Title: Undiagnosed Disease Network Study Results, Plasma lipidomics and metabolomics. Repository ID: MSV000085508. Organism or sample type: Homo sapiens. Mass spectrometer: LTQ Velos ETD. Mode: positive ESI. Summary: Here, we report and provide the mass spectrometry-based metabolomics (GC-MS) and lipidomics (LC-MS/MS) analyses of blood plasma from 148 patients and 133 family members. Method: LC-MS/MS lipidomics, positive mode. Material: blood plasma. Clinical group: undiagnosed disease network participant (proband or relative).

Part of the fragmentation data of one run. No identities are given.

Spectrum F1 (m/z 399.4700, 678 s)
199.1277 15
255.1888 4
267.1008 3
299.1425 100
311.2794 6
339.1143 3
353.3327 4
381.2440 12

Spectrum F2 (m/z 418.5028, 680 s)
357.2854 2
358.4328 100
359.4198 15
376.3741 9
377.3488 5
383.1496 3
400.3263 4
401.1973 20

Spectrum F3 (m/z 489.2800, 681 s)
317.1126 18
359.2245 12
377.1670 24
389.2745 9
401.1827 16
427.2865 8
429.2928 25
431.3058 17
433.2673 12
453.4561 11
454.3546 8
471.3459 100
472.2432 40
480.8783 35

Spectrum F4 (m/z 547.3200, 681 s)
415.4612 6
417.1864 30
433.3474 6
459.3172 16
471.2779 6
485.4288 6
487.3856 27
489.1575 26
503.4049 19
511.4254 9
512.3696 8
528.6727 25
529.4490 100
530.3299 45

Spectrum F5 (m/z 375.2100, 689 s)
123.1553 7
247.1048 9
255.1754 18
263.1961 7
287.2365 8
315.1003 17
317.2179 9
329.3441 12
331.1361 10
339.1898 17
340.2275 9
347.3126 15
357.1706 100
358.1583 56

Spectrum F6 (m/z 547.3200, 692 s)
359.2896 7
417.3086 24
459.3319 15
473.3441 8
485.4864 7
487.2220 28
489.3505 19
501.3422 7
503.2046 13
511.4276 8
512.3834 11
528.6599 22
529.4251 100
530.3193 40

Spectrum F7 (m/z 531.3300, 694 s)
255.0915 10
327.2518 14
341.2213 12
399.3430 12
401.3130 26
443.3864 23
471.1255 23
473.2589 31
485.4249 11
495.3745 18
496.3427 15
512.6903 15
513.4084 100
514.3445 38

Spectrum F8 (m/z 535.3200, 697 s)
123.0415 3
255.1221 3
302.9091 8
304.9036 4
320.9198 9
322.9164 6
358.8455 6
417.8573 38
433.8508 10
434.8586 5
451.8621 7
475.8736 5
476.8704 100
535.3262 7

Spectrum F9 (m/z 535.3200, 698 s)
405.2007 27
417.9769 27
421.2554 23
447.3928 18
461.2302 15
475.2257 52
475.9395 25
477.0633 62
491.3443 12
494.9044 15
499.6994 17
516.5200 18
517.3900 100
518.2151 28

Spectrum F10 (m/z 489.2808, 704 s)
123.1310 9
317.1023 66
335.1212 10
359.1877 10
377.0935 100
401.1880 12
429.1423 21
431.3231 11
445.3209 12
453.3655 19
470.5407 13
471.4140 90
472.2914 44
480.9337 71

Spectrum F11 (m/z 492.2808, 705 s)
111.0655 12
113.0304 15
123.0949 20
157.1379 14
181.1541 9
362.2530 34
432.3879 29
434.3284 10
456.3162 14
457.2710 19
473.4225 17
474.4391 100
475.2882 68
483.4157 8

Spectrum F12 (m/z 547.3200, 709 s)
417.2379 22
459.2526 15
470.9244 7
473.1738 8
485.4681 8
487.3340 18
489.3071 19
503.3802 8
511.4250 10
512.3372 11
528.5359 14
529.4482 100
530.3778 48
538.2608 7

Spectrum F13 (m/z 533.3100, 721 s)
403.3130 20
415.9245 8
417.4383 8
445.2894 14
459.3713 7
473.2900 25
474.0269 14
475.2018 29
497.3917 16
498.3570 9
514.6987 10
515.4868 100
516.3679 32
524.9357 57

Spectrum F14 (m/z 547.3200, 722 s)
417.3101 15
447.3322 6
459.2829 9
471.3384 6
487.2379 23
489.2559 15
503.1419 15
511.3227 10
512.3434 12
528.3138 16
529.4273 100
530.3030 51
538.1425 6
539.0195 8

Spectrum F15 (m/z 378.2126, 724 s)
97.1245 33
99.1251 65
101.1411 30
111.1103 30
113.0823 39
115.0921 53
123.1369 28
137.0869 18
157.0627 56
248.2513 24
318.1118 16
343.2627 27
360.3047 100
361.2312 79

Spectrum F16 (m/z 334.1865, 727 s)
97.0665 36
99.1265 22
101.0520 40
113.0942 23
115.0521 27
123.1100 15
149.0380 20
157.1266 23
169.0667 27
171.1643 22
271.2062 13
299.0678 19
316.2062 89
317.2151 100

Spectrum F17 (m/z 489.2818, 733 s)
317.1201 47
335.1107 12
359.2663 12
377.1889 70
389.1708 7
401.2851 14
429.2820 25
431.2775 22
444.9240 8
453.2764 9
454.2341 13
471.3689 100
472.3133 59
480.8438 63

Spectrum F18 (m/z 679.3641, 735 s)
309.3046 17
387.1854 22
401.2640 16
419.3322 23
453.1445 17
519.3675 17
549.5151 20
589.4717 24
601.5511 18
619.3256 64
621.2969 25
623.4913 27
635.3212 20
661.4884 100

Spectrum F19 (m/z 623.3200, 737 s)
147.1172 7
148.1205 4
189.1639 2
244.9978 6
295.1100 3
296.1135 3
321.0290 2
377.0922 6
378.0956 5
433.1547 33
434.1581 50
435.1607 11
566.2517 2
623.3176 100

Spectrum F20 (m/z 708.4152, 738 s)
448.1724 16
502.5191 11
517.3964 13
522.4700 11
578.4459 12
579.4301 14
587.3282 12
619.6517 12
621.4474 100
622.4459 10
645.9932 25
648.3568 20
673.6284 24
690.6803 17

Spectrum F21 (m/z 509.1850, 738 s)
223.0590 11
279.1113 8
397.0730 4
453.1340 100
453.7872 3

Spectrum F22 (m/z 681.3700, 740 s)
381.2113 5
391.3245 4
495.3358 5
500.5996 12
549.4129 6
551.3377 8
621.3523 30
622.4442 100
625.4579 7
639.3908 14
663.4548 14
664.4196 6
672.4650 6
673.0928 11

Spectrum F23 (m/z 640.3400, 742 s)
283.2738 4
355.2936 3
388.2653 7
433.1705 10
434.2902 15
510.4288 3
580.4272 4
582.3251 3
584.3101 15
605.5368 4
613.3024 3
622.6569 16
623.4793 100
631.5655 3

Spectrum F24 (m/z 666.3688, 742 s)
215.1431 3
223.0520 6
271.2057 7
279.1147 11
335.1774 9
433.1544 10
453.1234 12
509.1855 45
565.2484 10
621.3103 100

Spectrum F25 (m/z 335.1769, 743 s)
193.1642 3
205.1137 5
213.1970 6
215.1167 9
223.0015 15
231.1788 3
243.2383 41
271.2607 30
275.2281 3
277.2466 13
279.1275 100
281.2562 10
299.2521 5
317.2426 26

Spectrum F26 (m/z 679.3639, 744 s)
247.2537 43
321.1163 34
379.2718 52
391.3115 29
417.1129 41
447.0085 34
467.4448 32
539.3958 27
549.2245 33
618.1140 59
619.5466 68
644.6931 29
659.1268 34
661.6860 100

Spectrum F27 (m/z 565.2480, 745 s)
215.0905 4
241.2341 4
271.2213 11
279.1947 4
335.1796 16
453.1302 5
509.2227 100

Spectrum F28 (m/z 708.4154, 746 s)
408.2524 28
565.6051 28
578.4240 53
593.4612 25
619.8347 44
621.3975 38
631.9610 39
634.4316 30
647.8480 71
650.6222 26
664.5860 27
673.4824 60
690.5750 100
691.4124 26

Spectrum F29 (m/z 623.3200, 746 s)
147.1171 5
148.1201 2
244.9980 5
295.1099 3
296.1124 2
321.0290 3
377.0918 5
378.0955 4
433.1544 25
434.1575 41
435.1604 12
510.1839 2
566.2517 2
623.3170 100

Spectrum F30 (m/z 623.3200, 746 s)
241.1999 6
242.2136 6
271.1849 5
272.1989 9
273.1785 7
335.1544 7
336.1838 10
337.1765 8
433.2361 4
434.2654 7
510.2139 18
511.2087 27
566.3448 39
567.2576 100

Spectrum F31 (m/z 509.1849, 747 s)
223.0684 12
279.1163 8
397.1001 4
453.1493 100

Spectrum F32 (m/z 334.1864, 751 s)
97.1126 37
99.1336 19
101.0610 37
113.1377 40
115.1426 19
149.1218 25
157.1765 22
169.1552 30
171.1225 41
215.1563 17
271.1533 19
274.2213 18
316.2549 85
317.2402 100

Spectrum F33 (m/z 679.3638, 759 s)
349.2422 10
493.1593 13
505.4462 9
549.4084 48
591.3781 16
605.5193 11
619.3850 51
621.4948 23
623.5372 11
633.5775 9
635.5746 12
643.4442 11
661.5220 100
662.5694 60

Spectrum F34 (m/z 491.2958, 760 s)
113.0373 19
115.0798 12
123.1588 11
157.1063 21
362.2586 32
432.1238 29
433.1960 14
434.2863 10
446.4033 11
457.2714 24
473.4622 25
474.3658 100
475.2940 79
483.7133 20

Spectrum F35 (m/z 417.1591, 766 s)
147.0555 2
165.0534 2
210.9487 2
215.1248 4
223.0662 3
228.9995 3
271.2432 2
279.1285 10
305.0439 7
335.1757 13
361.1505 40
399.2681 2
400.2297 1
417.1554 100

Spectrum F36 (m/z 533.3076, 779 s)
343.1636 8
403.2281 19
415.7105 15
445.3505 11
473.5420 39
475.1727 24
487.3501 9
497.4312 17
498.3073 10
515.2629 100
516.2477 37
522.0705 11
524.7419 52
525.4703 9

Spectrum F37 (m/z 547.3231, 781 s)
415.1191 7
417.2077 27
459.2815 13
473.3047 7
485.3788 8
487.3330 22
489.2989 20
511.3515 17
512.3688 8
528.6530 38
529.4342 100
530.3699 45
538.2642 13
538.9642 7

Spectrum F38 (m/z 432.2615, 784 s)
99.0822 7
275.0883 7
289.2186 9
319.1605 10
320.9758 14
333.1760 9
373.2072 21
375.3333 12
387.3657 7
397.2807 16
398.2622 11
415.4126 100
416.2761 91
424.9249 8

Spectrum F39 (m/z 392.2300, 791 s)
97.0641 10
99.0440 11
109.1339 6
115.0746 11
123.8506 6
149.0233 100
150.0265 42
198.8543 6
207.8469 6
262.3026 7
266.2437 7
270.9540 7
321.2014 7
347.8052 6

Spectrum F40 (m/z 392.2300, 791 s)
114.1449 15
149.0146 100
150.0929 55
157.1095 21
167.0918 18
262.1004 28
279.0365 59
280.1875 90
332.0684 20
333.2219 15
346.1980 12
357.2805 44
374.3372 51
375.2437 64

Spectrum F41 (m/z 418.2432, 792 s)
109.1014 3
138.0403 3
148.1398 3
149.0233 33
359.7895 2
360.8392 100
401.3075 4

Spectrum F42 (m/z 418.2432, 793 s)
71.0813 10
85.0640 21
127.0843 77
261.0701 6
275.0927 100
289.2363 12
293.2175 43
331.2789 6
359.2088 7
361.2218 11
363.2139 8
383.2194 8
401.2129 45
402.1385 19

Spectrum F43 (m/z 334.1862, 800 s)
97.0765 37
99.1311 16
111.1379 10
113.1083 15
115.1324 33
123.1306 13
149.0570 12
157.1326 11
169.1897 17
171.1675 27
215.1541 16
299.3446 13
316.1960 65
317.2456 100

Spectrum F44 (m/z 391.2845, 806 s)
99.0337 17
113.0677 51
149.0125 100
150.0476 53
157.1807 14
167.0915 20
168.0269 13
261.3111 12
262.2297 24
279.1496 49
280.1557 100
357.2295 21
374.1841 79
375.1878 80

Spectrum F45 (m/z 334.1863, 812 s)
97.0240 23
99.0580 21
101.0828 23
109.1480 16
113.0790 18
115.0024 21
156.8880 21
169.1682 34
171.0641 17
215.1843 20
274.2039 18
299.1725 17
316.1561 66
317.2367 100

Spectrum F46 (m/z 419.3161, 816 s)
71.0956 8
85.1106 24
127.0972 66
149.0476 9
261.1500 13
275.1076 100
289.2975 9
293.1468 29
359.2217 5
363.1606 7
375.2183 5
401.3291 42
402.3347 9
419.3214 94

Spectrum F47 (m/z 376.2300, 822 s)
99.0333 37
109.1389 5
111.1415 8
113.0654 11
157.0886 48
169.1110 9
171.1425 6
299.1972 7
313.3020 5
316.1949 13
317.1080 8
341.2930 40
358.2785 34
359.1877 100

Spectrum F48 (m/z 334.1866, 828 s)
99.0807 20
101.0606 32
113.1478 19
123.1478 14
141.1609 10
149.1747 11
157.1687 14
169.1938 20
171.0615 23
215.2148 20
274.1566 19
299.1555 11
316.1884 73
317.1642 100

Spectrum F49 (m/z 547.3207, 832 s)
357.2599 6
417.2087 22
433.2553 5
459.2888 12
473.2923 6
485.4346 6
487.2277 20
489.2842 13
501.5645 8
503.2605 11
511.4573 8
512.3029 10
529.2966 100
530.3745 53

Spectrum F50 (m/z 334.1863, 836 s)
97.1163 25
101.0133 23
109.1035 15
113.1309 21
115.1080 19
149.1246 19
157.1374 17
167.1392 15
169.1103 21
171.1193 35
274.2246 19
288.2682 16
316.2747 89
317.1913 100

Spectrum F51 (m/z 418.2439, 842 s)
85.0835 20
127.0817 61
149.0252 17
261.1604 11
275.1095 100
279.1243 8
289.1399 11
293.1165 26
307.3519 7
359.2448 11
363.1979 10
383.2079 8
401.2727 70
402.2495 18

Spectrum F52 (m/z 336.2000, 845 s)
97.0647 74
99.0441 46
135.0532 27
162.1274 36
164.1078 41
204.1385 43
209.0974 31
222.1498 58
248.2094 32
318.1677 30
318.2091 100
318.2440 45

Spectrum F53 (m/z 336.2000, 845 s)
99.0676 7
123.0780 8
192.0531 6
222.1408 8
231.0970 7
248.0871 7
258.1641 8
276.1934 18
278.2336 15
290.2685 13
294.2377 9
300.2482 14
318.2412 100
319.1461 59

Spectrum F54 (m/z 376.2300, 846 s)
99.0710 29
109.1100 4
111.1471 5
113.0675 13
115.0811 5
123.0534 8
157.0466 42
169.1528 6
299.2110 9
316.0911 11
317.1429 4
341.1683 29
358.2936 23
359.1917 100

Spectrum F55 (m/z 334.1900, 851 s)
101.1255 25
111.1099 10
115.1561 25
123.0848 18
149.0846 12
157.0885 15
167.1459 14
169.1081 15
171.1212 31
274.3162 14
298.2281 12
299.1959 16
316.2110 60
317.1844 100

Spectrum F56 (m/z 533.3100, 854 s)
403.1373 33
445.2744 24
456.2510 10
459.2704 15
473.1459 38
475.1496 32
487.3798 11
489.2243 17
497.3102 23
498.3179 10
514.7505 17
515.3553 100
516.3013 47
524.7977 63

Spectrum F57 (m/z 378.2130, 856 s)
97.1137 37
99.0820 60
101.1338 21
113.0973 25
115.1261 37
123.1344 25
141.0408 18
142.1623 16
157.1579 46
248.2334 31
342.4093 16
343.2950 18
360.2640 100
361.1975 88

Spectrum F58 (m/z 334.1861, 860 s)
97.0746 23
101.0532 22
109.1264 15
111.1315 12
113.1272 23
115.0809 21
149.1447 18
157.0921 20
167.1525 12
169.1281 27
171.1648 15
299.2313 19
316.2090 49
317.1485 100

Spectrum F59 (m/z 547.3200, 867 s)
262.2544 12
417.2732 31
447.2042 10
459.2592 13
487.2920 25
489.3445 12
501.5672 10
503.2666 16
511.3716 9
512.2130 11
528.5937 34
529.4599 100
530.3215 64
538.4056 10

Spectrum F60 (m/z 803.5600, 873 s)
203.1917 6
204.1149 5
219.1307 100
220.1524 79
221.1398 18
561.4750 4
562.2913 3
728.8719 3
729.5769 6
730.4028 13
784.4451 6
785.0564 4
785.7965 23
786.5177 70

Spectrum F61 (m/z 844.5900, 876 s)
423.2669 29
503.1339 32
714.4586 25
723.3568 38
724.6625 54
756.5454 27
781.8512 28
784.3929 50
785.5129 54
786.4931 41
808.3690 32
809.6259 28
826.5034 100
827.5839 61

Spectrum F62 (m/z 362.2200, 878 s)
95.1289 5
99.0784 19
101.0702 13
111.1054 12
113.1211 16
115.1414 9
123.1382 7
139.1484 6
157.0442 19
181.2073 6
215.1118 7
302.2240 13
327.1447 11
345.1814 100

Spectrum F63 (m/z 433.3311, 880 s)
85.1051 47
99.1104 19
127.1033 89
141.1060 82
149.0340 10
275.1539 99
289.1358 100
293.1828 19
307.2913 27
320.9862 5
373.3346 5
415.2258 34
416.2193 32
433.3263 89

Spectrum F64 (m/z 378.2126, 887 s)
95.1304 20
97.1023 32
99.0534 62
101.1183 25
113.0372 31
115.0963 39
123.0721 39
141.0859 24
157.1553 35
195.0528 15
248.2540 35
318.1421 22
360.2628 80
361.1556 100

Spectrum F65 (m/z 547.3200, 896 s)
359.3134 3
417.2391 13
459.2550 10
471.3156 4
487.3029 11
489.3393 12
501.3224 3
502.5509 4
511.1227 5
528.5652 13
529.4225 45
530.3345 31
538.5229 6
547.3193 100

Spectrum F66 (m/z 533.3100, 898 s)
403.3046 29
445.2393 21
473.2366 40
474.1267 11
475.4209 28
487.3664 14
489.3076 12
497.4160 9
498.3100 12
515.3297 100
516.3275 43
524.0750 8
524.9164 74
527.5085 12

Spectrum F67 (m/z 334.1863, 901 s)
97.0565 31
99.0293 13
101.0803 21
109.1447 16
113.0691 22
115.1399 24
123.0641 14
169.0738 21
171.1134 35
215.1414 16
274.2015 18
299.2526 13
316.3326 57
317.1869 100

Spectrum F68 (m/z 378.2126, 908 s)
99.0588 51
101.1300 23
113.0753 49
115.0983 34
123.0756 21
151.0977 11
157.0648 36
195.2046 12
248.1704 36
290.2095 14
318.3557 12
343.2957 14
360.2456 100
361.2140 75

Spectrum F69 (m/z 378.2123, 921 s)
95.1155 19
97.0634 34
99.1195 59
101.0784 20
113.0590 24
115.1029 33
123.1251 20
141.1494 21
157.1092 33
231.1143 21
248.2005 24
318.3603 16
360.2880 100
361.2742 98

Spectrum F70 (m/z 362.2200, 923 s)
97.1146 13
99.0755 20
101.0559 7
111.0698 5
113.0455 14
115.0891 8
123.0327 11
132.1139 6
157.1059 17
215.1324 8
303.1585 5
327.2820 9
344.3026 31
345.1607 100

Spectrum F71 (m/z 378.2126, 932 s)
97.0687 60
111.1312 40
113.1369 33
123.0763 48
141.0817 36
157.0703 45
231.1728 23
248.1272 69
318.2571 34
320.2575 31
343.2895 27
360.3007 100
361.1422 97
369.3733 29

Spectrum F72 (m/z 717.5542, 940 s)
184.0052 100
587.3571 2
593.5160 3
699.5740 23
700.5258 6

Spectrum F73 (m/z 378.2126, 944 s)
97.1306 50
99.0955 53
101.0894 23
111.1000 30
113.0876 37
115.1452 44
123.0999 29
141.1172 31
156.9944 39
248.1829 51
318.1727 20
343.1510 22
360.2916 100
361.2275 96

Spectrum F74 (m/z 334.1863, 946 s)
95.0613 10
97.0662 19
99.0971 14
109.0959 18
115.0444 17
123.0403 11
149.1215 11
157.1453 13
169.0733 26
171.0344 19
215.1982 12
299.0624 15
316.1515 70
317.1735 100

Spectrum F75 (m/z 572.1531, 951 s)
515.2432 2
555.0594 100

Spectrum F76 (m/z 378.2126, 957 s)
83.0799 21
97.0416 40
99.1361 67
101.0924 29
111.1304 20
113.0553 34
115.0278 39
141.0953 36
157.1651 41
248.1889 34
318.2112 22
343.1984 30
360.3540 100
361.2079 78

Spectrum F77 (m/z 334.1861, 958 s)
97.1205 38
101.0984 33
109.1488 16
113.1338 22
157.0927 15
167.1374 14
169.0724 16
215.1574 19
257.2042 9
274.2975 12
290.2139 9
299.1751 17
316.2888 89
317.1723 100

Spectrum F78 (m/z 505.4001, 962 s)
361.2816 8
363.3328 7
375.1850 18
428.0624 8
429.3558 9
445.2581 18
447.3499 22
459.4122 9
461.4396 16
469.4787 13
470.3451 15
487.3466 100
488.3230 47
497.4662 9

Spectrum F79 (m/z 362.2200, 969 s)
97.1055 16
99.0911 23
101.1378 10
113.1435 10
123.1217 9
157.0268 12
181.1071 5
215.2027 5
232.1170 8
243.2283 6
302.2173 8
327.2218 7
344.2671 29
345.1752 100

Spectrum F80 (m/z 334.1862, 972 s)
97.1357 30
99.0399 13
101.0762 37
113.1205 20
115.1154 18
137.1773 9
149.1193 19
157.1377 35
169.1627 30
171.0836 35
215.2151 28
298.1786 14
299.1980 15
317.2410 100

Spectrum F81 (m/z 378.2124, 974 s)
97.0989 44
99.0777 52
101.0976 24
111.1302 19
113.0540 35
115.1445 39
123.1103 24
141.1630 36
155.1973 17
157.1060 63
248.2430 37
318.1598 20
360.1910 100
361.2087 93

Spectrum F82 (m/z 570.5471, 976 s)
225.1890 31
254.2970 13
272.3156 55
311.2880 8
328.4029 10
412.3576 9
478.4328 93
496.6738 11
512.3613 8
534.3475 8
535.4235 13
552.5430 51
553.4741 100
561.7845 7

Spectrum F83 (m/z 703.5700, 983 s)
184.0040 100
185.0570 30
186.0928 10
684.5607 6
685.5872 11

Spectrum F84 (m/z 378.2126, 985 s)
97.1150 18
99.1273 26
101.0656 14
111.0689 13
112.9566 15
115.1450 20
141.1056 19
157.0019 13
248.2019 17
318.2218 13
360.2872 38
361.1956 42
369.3073 14
378.2147 100

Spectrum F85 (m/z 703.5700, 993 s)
184.0284 100
185.0361 26
186.0980 9
684.5711 5
685.6246 14

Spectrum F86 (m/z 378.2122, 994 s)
99.0414 47
109.1252 14
111.0608 24
113.0731 27
115.1254 39
123.0455 39
141.1382 31
157.1123 25
248.0130 31
318.1063 17
343.1969 26
359.3494 12
360.2813 100
361.1811 72

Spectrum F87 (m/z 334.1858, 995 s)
97.0961 22
99.1258 17
101.0976 27
115.1491 16
157.1637 12
167.1877 17
169.1791 23
171.1785 30
185.2196 10
215.1732 22
274.2064 10
299.3060 10
316.2916 89
317.2666 100

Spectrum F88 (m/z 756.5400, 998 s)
184.0584 100
185.0551 21
186.0579 5

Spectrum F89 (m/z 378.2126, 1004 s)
85.0227 13
97.0894 26
99.1026 45
101.1374 17
111.1251 19
113.0589 34
115.0965 38
123.1485 19
141.0780 21
171.0536 14
248.1460 33
320.2442 14
360.1590 100
361.2555 77

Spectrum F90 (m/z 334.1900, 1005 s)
113.0145 27
115.1307 37
149.1610 21
155.1556 13
157.1591 20
167.1351 22
169.1283 37
171.0893 38
215.1810 29
274.3005 19
289.2777 11
299.3485 14
316.3789 100
317.2524 100

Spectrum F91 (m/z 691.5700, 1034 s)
124.9999 3
184.0736 100
185.0772 28
186.0780 11
